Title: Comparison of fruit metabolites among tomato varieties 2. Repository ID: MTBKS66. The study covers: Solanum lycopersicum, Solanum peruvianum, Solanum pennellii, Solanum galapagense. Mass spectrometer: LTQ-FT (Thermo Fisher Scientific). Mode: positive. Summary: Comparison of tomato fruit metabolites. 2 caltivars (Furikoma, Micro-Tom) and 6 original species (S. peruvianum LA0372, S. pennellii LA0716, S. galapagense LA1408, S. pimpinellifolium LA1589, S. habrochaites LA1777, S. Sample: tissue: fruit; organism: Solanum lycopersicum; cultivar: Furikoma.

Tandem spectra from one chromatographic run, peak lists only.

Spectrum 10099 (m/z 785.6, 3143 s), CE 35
553.6 / 1000, 489.3 / 171, 502.6 / 164, 387.6 / 131, 739.5 / 99, 743.4 / 78, 505.6 / 78, 676.8 / 76, 523.7 / 74, 521.2 / 69, 767.4 / 66, 644.7 / 61, 485.4 / 56, 550.2 / 54, 265.0 / 53, 503.4 / 53, 764.0 / 52, 388.5 / 42

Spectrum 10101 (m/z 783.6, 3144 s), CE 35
520.4 / 1000, 503.5 / 677, 519.4 / 385, 502.4 / 360, 521.4 / 345, 627.2 / 195, 509.0 / 193, 737.3 / 171, 712.6 / 170, 311.5 / 166, 642.0 / 155, 774.5 / 150, 763.2 / 129, 319.3 / 123, 766.4 / 103, 585.4 / 88, 685.6 / 87, 759.4 / 81, 600.4 / 80, 504.2 / 76, 395.5 / 74, 317.3 / 73, 505.4 / 65, 727.5 / 58, 444.2 / 57, 403.5 / 44, 499.4 / 43, 629.6 / 42

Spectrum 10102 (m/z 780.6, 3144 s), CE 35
502.3 / 1000, 548.3 / 479, 500.3 / 368, 520.3 / 260, 518.1 / 236, 492.5 / 193, 365.3 / 172, 753.8 / 171, 555.6 / 166, 763.1 / 164, 455.5 / 149, 422.9 / 148, 721.6 / 140, 640.6 / 137, 682.6 / 127, 693.2 / 127, 442.2 / 106, 524.5 / 100, 632.0 / 96, 425.2 / 96, 756.4 / 89, 426.4 / 87, 642.7 / 84, 478.2 / 75, 309.5 / 62, 720.8 / 59, 491.4 / 51, 667.5 / 51, 473.2 / 48, 597.3 / 48, 361.6 / 48, 441.2 / 45, 597.9 / 45

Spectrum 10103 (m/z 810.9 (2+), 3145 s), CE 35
736.3 / 1000, 737.0 / 927, 679.8 / 582, 680.5 / 484, 1164.5 / 328, 788.1 / 313, 793.3 / 192, 1165.6 / 184, 1221.5 / 179, 723.0 / 176, 665.9 / 141, 722.4 / 115, 666.5 / 101, 1065.4 / 85, 1222.6 / 74, 1066.5 / 73, 994.5 / 66, 727.5 / 65, 308.2 / 62, 802.0 / 56, 1166.7 / 51, 456.3 / 46, 728.4 / 43, 801.3 / 42, 538.3 / 41

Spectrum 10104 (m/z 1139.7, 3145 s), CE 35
1081.5 / 1000, 1121.6 / 371, 1010.5 / 44

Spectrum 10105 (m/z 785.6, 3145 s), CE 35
553.4 / 1000, 504.4 / 207, 548.4 / 150, 767.7 / 147, 520.3 / 125, 547.1 / 124, 502.5 / 115, 505.4 / 108, 739.6 / 101, 554.1 / 90, 762.9 / 85, 283.5 / 76, 641.3 / 69, 644.1 / 57, 522.2 / 53, 657.3 / 52, 500.3 / 49, 785.8 / 45

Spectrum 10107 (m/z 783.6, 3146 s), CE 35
503.4 / 1000, 521.6 / 821, 502.4 / 641, 519.2 / 508, 505.2 / 357, 553.4 / 355, 552.2 / 317, 321.5 / 266, 489.8 / 260, 752.3 / 204, 460.9 / 188, 529.5 / 166, 519.9 / 163, 767.4 / 148, 520.8 / 131, 642.0 / 123, 466.9 / 108, 741.6 / 94, 761.0 / 84, 655.5 / 72, 504.6 / 65, 464.2 / 62, 478.3 / 62, 569.3 / 49, 738.5 / 42

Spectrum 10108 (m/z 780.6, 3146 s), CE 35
721.3 / 1000, 500.4 / 504, 502.6 / 461, 518.4 / 419, 548.2 / 275, 520.5 / 210, 309.1 / 207, 462.8 / 203, 597.4 / 145, 416.6 / 131, 572.0 / 116, 499.0 / 98, 591.8 / 91, 744.4 / 83, 510.2 / 80, 697.3 / 77, 337.1 / 72, 737.4 / 64, 464.5 / 58, 763.6 / 55, 549.7 / 53, 311.3 / 51, 720.4 / 50, 303.2 / 49, 444.0 / 45, 722.7 / 45, 734.4 / 44, 455.0 / 41

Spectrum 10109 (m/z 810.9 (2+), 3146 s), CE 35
736.3 / 1000, 737.0 / 886, 679.8 / 516, 680.5 / 424, 788.1 / 311, 1164.5 / 275, 666.1 / 231, 1165.6 / 158, 793.2 / 140, 1221.5 / 132, 1065.5 / 123, 722.4 / 119, 723.1 / 115, 1066.5 / 100, 1222.5 / 80, 801.7 / 63, 994.4 / 63, 728.1 / 57, 794.3 / 51

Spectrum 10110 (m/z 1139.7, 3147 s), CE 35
1081.5 / 1000, 1121.6 / 398

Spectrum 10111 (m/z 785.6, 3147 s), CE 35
553.3 / 1000, 521.4 / 466, 644.6 / 445, 502.4 / 370, 554.0 / 333, 505.4 / 268, 767.5 / 250, 496.3 / 182, 413.4 / 166, 450.5 / 162, 473.0 / 161, 319.0 / 159, 682.9 / 136, 259.0 / 130, 613.1 / 114, 753.3 / 108, 507.4 / 103, 770.6 / 99, 739.6 / 98, 785.7 / 93, 522.6 / 89, 725.5 / 86, 359.4 / 77, 283.4 / 76, 757.8 / 71, 504.3 / 70, 627.3 / 66, 595.5 / 65, 520.5 / 60, 519.2 / 54, 533.3 / 53, 313.2 / 52, 575.3 / 48, 481.5 / 46, 523.5 / 41

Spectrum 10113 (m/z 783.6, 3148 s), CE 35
505.3 / 1000, 503.3 / 955, 502.4 / 817, 519.5 / 604, 521.4 / 574, 629.1 / 420, 558.6 / 331, 484.9 / 307, 317.8 / 273, 716.7 / 243, 520.6 / 210, 455.3 / 172, 441.7 / 139, 310.4 / 112, 553.9 / 106, 766.0 / 92, 542.4 / 75, 298.7 / 58, 545.6 / 55, 642.5 / 51

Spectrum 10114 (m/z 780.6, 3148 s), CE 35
500.3 / 1000, 721.4 / 958, 520.4 / 840, 502.3 / 788, 518.4 / 761, 763.4 / 378, 597.3 / 365, 612.5 / 332, 389.8 / 278, 455.3 / 267, 486.3 / 266, 697.5 / 262, 601.7 / 237, 764.7 / 230, 759.5 / 190, 724.5 / 161, 738.9 / 160, 563.1 / 144, 498.4 / 139, 289.3 / 131, 722.6 / 130, 487.5 / 129, 695.7 / 126, 720.4 / 125, 449.4 / 121, 275.2 / 120, 780.6 / 109, 369.5 / 108, 617.9 / 97, 711.9 / 92, 422.5 / 90, 329.3 / 89, 582.7 / 88, 491.9 / 87, 309.4 / 85, 700.4 / 81

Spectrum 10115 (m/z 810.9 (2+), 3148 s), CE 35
736.4 / 1000, 737.0 / 710, 679.8 / 473, 680.5 / 324, 788.1 / 286, 1164.5 / 276, 666.0 / 204, 722.6 / 170, 793.2 / 133, 1165.5 / 114, 1221.6 / 106, 1065.4 / 95, 727.6 / 76, 1066.5 / 57, 1222.6 / 54, 794.0 / 53, 994.4 / 52

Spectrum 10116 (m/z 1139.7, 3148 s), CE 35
1081.6 / 1000, 1121.6 / 401

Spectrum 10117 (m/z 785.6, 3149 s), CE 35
553.4 / 1000, 739.8 / 406, 521.5 / 326, 503.2 / 295, 504.4 / 213, 554.2 / 203, 512.9 / 181, 502.3 / 149, 520.4 / 141, 644.6 / 124, 523.4 / 121, 455.4 / 110, 507.5 / 106, 548.4 / 106, 506.5 / 104, 388.4 / 102, 584.4 / 96, 529.7 / 89, 283.5 / 85, 767.4 / 85, 524.6 / 83, 489.4 / 80, 602.4 / 74, 431.3 / 70, 627.2 / 67, 643.7 / 60, 597.5 / 59, 505.3 / 58, 243.2 / 50, 571.6 / 50, 522.3 / 49, 443.0 / 48, 531.3 / 45, 601.6 / 40

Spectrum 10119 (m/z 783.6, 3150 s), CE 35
559.1 / 1000, 503.3 / 913, 502.4 / 820, 519.3 / 674, 554.2 / 638, 552.5 / 355, 558.2 / 348, 520.5 / 313, 289.3 / 305, 671.5 / 281, 505.4 / 244, 553.3 / 202, 658.2 / 159, 628.3 / 155, 319.2 / 149, 637.7 / 149, 530.4 / 137, 679.2 / 125, 500.5 / 121, 611.3 / 119, 521.2 / 118, 756.6 / 118, 531.2 / 102, 547.4 / 81, 364.5 / 74, 687.2 / 63, 703.5 / 59, 446.4 / 59, 619.1 / 48, 641.5 / 48, 523.6 / 46

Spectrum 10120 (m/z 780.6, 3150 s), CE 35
721.3 / 1000, 500.3 / 984, 548.4 / 970, 518.3 / 895, 520.2 / 812, 502.4 / 800, 569.4 / 541, 597.6 / 448, 455.4 / 407, 697.3 / 401, 459.3 / 363, 425.3 / 357, 682.8 / 272, 233.2 / 263, 722.4 / 257, 472.5 / 250, 467.5 / 224, 570.1 / 216, 636.6 / 209, 504.7 / 195, 572.6 / 185, 584.1 / 171, 737.4 / 168, 388.2 / 166, 546.7 / 159, 621.4 / 153, 582.6 / 144, 554.4 / 142, 309.4 / 127, 662.1 / 127, 663.0 / 122, 762.1 / 116, 614.2 / 108, 310.0 / 92, 577.6 / 88, 761.5 / 71

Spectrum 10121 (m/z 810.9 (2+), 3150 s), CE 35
736.6 / 1000, 680.1 / 568, 1164.5 / 178, 666.0 / 119, 788.5 / 114, 722.6 / 107, 787.8 / 96, 1165.5 / 91, 737.4 / 90, 793.1 / 78, 1065.4 / 70, 1221.5 / 65, 994.4 / 41

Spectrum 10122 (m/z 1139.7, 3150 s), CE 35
1081.5 / 1000, 1121.6 / 382, 1010.5 / 48

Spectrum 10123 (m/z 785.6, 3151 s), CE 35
553.5 / 1000, 644.4 / 302, 521.3 / 248, 548.2 / 232, 503.8 / 164, 504.7 / 158, 579.1 / 149, 520.2 / 147, 750.1 / 115, 522.5 / 111, 739.8 / 104, 767.6 / 102, 523.4 / 86, 319.2 / 83, 649.4 / 67, 740.8 / 66, 727.6 / 62, 547.3 / 61, 455.5 / 60, 496.0 / 56, 611.6 / 54, 505.4 / 47, 311.3 / 45, 686.9 / 44, 754.5 / 42

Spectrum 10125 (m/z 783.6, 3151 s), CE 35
502.3 / 1000, 503.4 / 442, 521.4 / 338, 505.4 / 301, 519.4 / 266, 455.3 / 191, 520.2 / 174, 692.6 / 159, 632.4 / 140, 554.4 / 110, 558.6 / 100, 744.1 / 96, 499.3 / 90, 599.5 / 59, 539.2 / 59, 610.5 / 52, 497.3 / 50, 739.1 / 48, 530.8 / 47, 569.5 / 46, 731.5 / 45

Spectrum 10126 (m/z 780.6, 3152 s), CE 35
721.4 / 1000, 502.4 / 757, 500.4 / 485, 548.9 / 461, 518.4 / 380, 520.6 / 372, 597.6 / 360, 763.6 / 210, 722.5 / 202, 442.3 / 199, 697.5 / 192, 650.3 / 187, 306.5 / 168, 448.4 / 138, 521.5 / 114, 660.2 / 112, 457.3 / 108, 309.4 / 102, 709.4 / 97, 425.3 / 84, 499.1 / 84, 615.4 / 71, 255.3 / 70, 681.2 / 66, 552.4 / 60, 443.0 / 60, 529.6 / 52, 764.6 / 49, 299.4 / 49, 455.1 / 46, 334.1 / 43

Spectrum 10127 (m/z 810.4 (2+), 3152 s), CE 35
736.6 / 1000, 680.1 / 469, 1164.5 / 156, 666.0 / 131, 737.4 / 116, 787.8 / 104, 793.2 / 94, 788.5 / 84, 1221.5 / 76, 1165.7 / 73, 680.9 / 73, 1065.4 / 71, 723.1 / 64, 722.3 / 55, 1222.5 / 47, 727.6 / 46

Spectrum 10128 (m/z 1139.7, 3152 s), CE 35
1081.5 / 1000, 1121.6 / 393

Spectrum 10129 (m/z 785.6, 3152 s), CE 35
553.5 / 1000, 739.5 / 325, 767.6 / 139, 521.3 / 125, 554.6 / 122, 489.5 / 110, 455.3 / 104, 505.5 / 99, 548.3 / 98, 558.0 / 87, 475.4 / 86, 632.1 / 83, 503.4 / 77, 644.5 / 75, 761.9 / 71, 507.2 / 70, 569.5 / 68, 387.7 / 67, 504.5 / 66, 520.4 / 62, 426.7 / 57, 741.4 / 53, 646.9 / 45, 319.2 / 44

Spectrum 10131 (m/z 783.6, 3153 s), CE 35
503.4 / 1000, 559.1 / 894, 520.5 / 828, 502.4 / 718, 505.2 / 686, 521.3 / 542, 519.4 / 441, 685.6 / 314, 444.7 / 313, 512.2 / 235, 740.3 / 176, 763.8 / 172, 692.8 / 153, 455.5 / 145, 459.4 / 126, 375.1 / 123, 499.3 / 109, 642.5 / 109, 337.0 / 105, 561.6 / 102, 600.3 / 89, 395.2 / 80, 573.0 / 79, 530.6 / 72, 359.7 / 72, 576.7 / 68, 406.1 / 64, 458.4 / 56, 335.2 / 53, 501.6 / 50

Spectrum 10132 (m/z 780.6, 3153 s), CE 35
518.2 / 1000, 721.6 / 896, 697.6 / 648, 558.7 / 638, 502.3 / 470, 500.2 / 430, 398.1 / 191, 672.8 / 174, 762.9 / 172, 720.9 / 167, 491.3 / 159, 309.2 / 155, 567.1 / 141, 472.1 / 120, 368.3 / 114, 728.7 / 100, 593.8 / 99, 482.1 / 96, 479.0 / 94, 520.2 / 85, 737.3 / 74, 308.5 / 69, 724.6 / 44

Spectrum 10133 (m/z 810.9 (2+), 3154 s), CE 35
736.3 / 1000, 737.0 / 955, 680.1 / 901, 1164.5 / 351, 722.6 / 260, 787.8 / 216, 788.5 / 209, 1165.6 / 169, 1065.4 / 156, 666.5 / 148, 793.2 / 148, 1221.5 / 140, 665.8 / 136, 681.0 / 92, 994.4 / 83, 1066.5 / 79, 727.6 / 59, 1222.5 / 59, 794.0 / 56, 308.3 / 51, 671.6 / 46, 728.5 / 42, 801.8 / 41, 456.2 / 41

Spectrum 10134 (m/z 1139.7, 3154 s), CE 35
1081.6 / 1000, 1121.6 / 377

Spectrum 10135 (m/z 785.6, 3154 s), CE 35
553.3 / 1000, 553.9 / 363, 504.3 / 327, 767.4 / 268, 602.5 / 245, 644.5 / 240, 739.6 / 223, 502.4 / 156, 521.4 / 139, 503.3 / 133, 548.4 / 131, 520.6 / 116, 620.1 / 109, 743.6 / 104, 575.5 / 96, 455.5 / 91, 522.5 / 83, 443.2 / 80, 501.4 / 79, 643.9 / 77, 485.3 / 73, 506.3 / 71, 371.2 / 65, 505.3 / 65, 463.4 / 60, 283.3 / 59, 491.2 / 59, 765.2 / 58, 475.4 / 54, 768.3 / 51, 519.6 / 49, 473.2 / 46, 450.2 / 44, 622.3 / 43, 500.0 / 43, 272.7 / 41

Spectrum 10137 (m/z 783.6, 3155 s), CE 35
558.7 / 1000, 503.3 / 746, 502.4 / 744, 505.3 / 710, 520.3 / 396, 303.6 / 385, 519.4 / 260, 738.5 / 235, 637.9 / 234, 620.1 / 221, 521.2 / 209, 500.7 / 166, 408.0 / 151, 600.3 / 134, 327.4 / 128, 470.4 / 126, 497.5 / 109, 642.5 / 107, 712.0 / 104, 469.1 / 100, 335.3 / 100, 285.4 / 84, 724.5 / 78, 429.0 / 59, 262.0 / 52, 396.4 / 49, 478.4 / 46, 739.1 / 46, 762.8 / 41

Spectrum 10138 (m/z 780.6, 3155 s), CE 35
502.4 / 1000, 721.4 / 893, 697.5 / 658, 597.4 / 455, 500.4 / 293, 520.3 / 281, 737.3 / 265, 523.5 / 228, 762.5 / 203, 718.4 / 180, 411.2 / 142, 319.7 / 134, 602.0 / 130, 456.3 / 123, 518.6 / 119, 518.0 / 118, 483.9 / 115, 668.2 / 114, 425.4 / 107, 309.4 / 106, 724.5 / 97, 444.4 / 93, 652.3 / 88, 504.3 / 86, 455.2 / 85, 692.7 / 74, 352.2 / 64, 383.1 / 57, 503.3 / 55, 744.5 / 55, 476.2 / 48, 733.6 / 42

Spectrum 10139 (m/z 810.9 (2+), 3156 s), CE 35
736.5 / 1000, 680.0 / 465, 1164.5 / 161, 666.0 / 133, 787.8 / 107, 722.7 / 101, 1165.4 / 92, 1065.5 / 86, 793.2 / 83, 788.6 / 82, 1221.6 / 71, 737.4 / 59, 794.0 / 43, 680.9 / 42

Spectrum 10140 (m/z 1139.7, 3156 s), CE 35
1081.6 / 1000, 1121.6 / 389, 1082.5 / 49

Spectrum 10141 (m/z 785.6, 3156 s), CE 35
553.4 / 1000, 739.5 / 512, 767.7 / 279, 505.6 / 233, 504.6 / 206, 503.4 / 189, 521.3 / 186, 502.4 / 152, 602.5 / 133, 554.3 / 130, 485.3 / 112, 506.6 / 107, 726.7 / 68, 740.3 / 66, 647.7 / 60, 644.6 / 59, 735.8 / 56, 589.7 / 53, 655.5 / 51, 467.4 / 48, 746.0 / 46, 491.5 / 43, 643.8 / 42, 626.7 / 42, 577.2 / 40

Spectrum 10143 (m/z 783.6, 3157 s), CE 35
502.3 / 1000, 572.4 / 543, 521.4 / 530, 737.2 / 421, 751.9 / 350, 505.5 / 284, 519.5 / 244, 599.7 / 192, 503.3 / 164, 319.3 / 141, 520.7 / 137, 559.4 / 135, 736.4 / 126, 662.1 / 125, 455.1 / 110, 479.3 / 110, 711.3 / 107, 709.0 / 100, 653.8 / 95, 627.9 / 94, 705.5 / 88, 600.5 / 59, 738.3 / 59, 641.5 / 58, 456.2 / 57, 531.3 / 52, 511.1 / 51, 576.6 / 45, 457.4 / 45

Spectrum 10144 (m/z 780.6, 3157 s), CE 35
721.6 / 1000, 502.4 / 980, 500.4 / 720, 763.5 / 681, 317.2 / 627, 455.2 / 601, 553.5 / 462, 722.5 / 416, 721.0 / 383, 548.9 / 322, 697.4 / 299, 597.4 / 283, 401.5 / 258, 737.4 / 235, 518.5 / 232, 582.4 / 221, 757.9 / 210, 319.2 / 207, 712.6 / 158, 572.6 / 157, 309.2 / 155, 705.4 / 137, 457.1 / 127, 339.2 / 115, 464.7 / 107, 575.7 / 104, 227.3 / 96, 503.4 / 89, 645.5 / 71, 341.3 / 56, 505.3 / 49

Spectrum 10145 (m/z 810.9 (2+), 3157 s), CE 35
736.3 / 1000, 680.0 / 940, 737.0 / 899, 1164.5 / 280, 788.0 / 259, 666.0 / 229, 1165.6 / 187, 722.3 / 154, 1065.5 / 142, 1221.5 / 134, 793.5 / 117, 723.1 / 109, 681.0 / 92, 1222.6 / 85, 1066.6 / 76, 727.6 / 61, 994.5 / 59, 801.7 / 53, 995.4 / 43

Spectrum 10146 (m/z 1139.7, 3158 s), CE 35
1081.5 / 1000, 1121.6 / 382
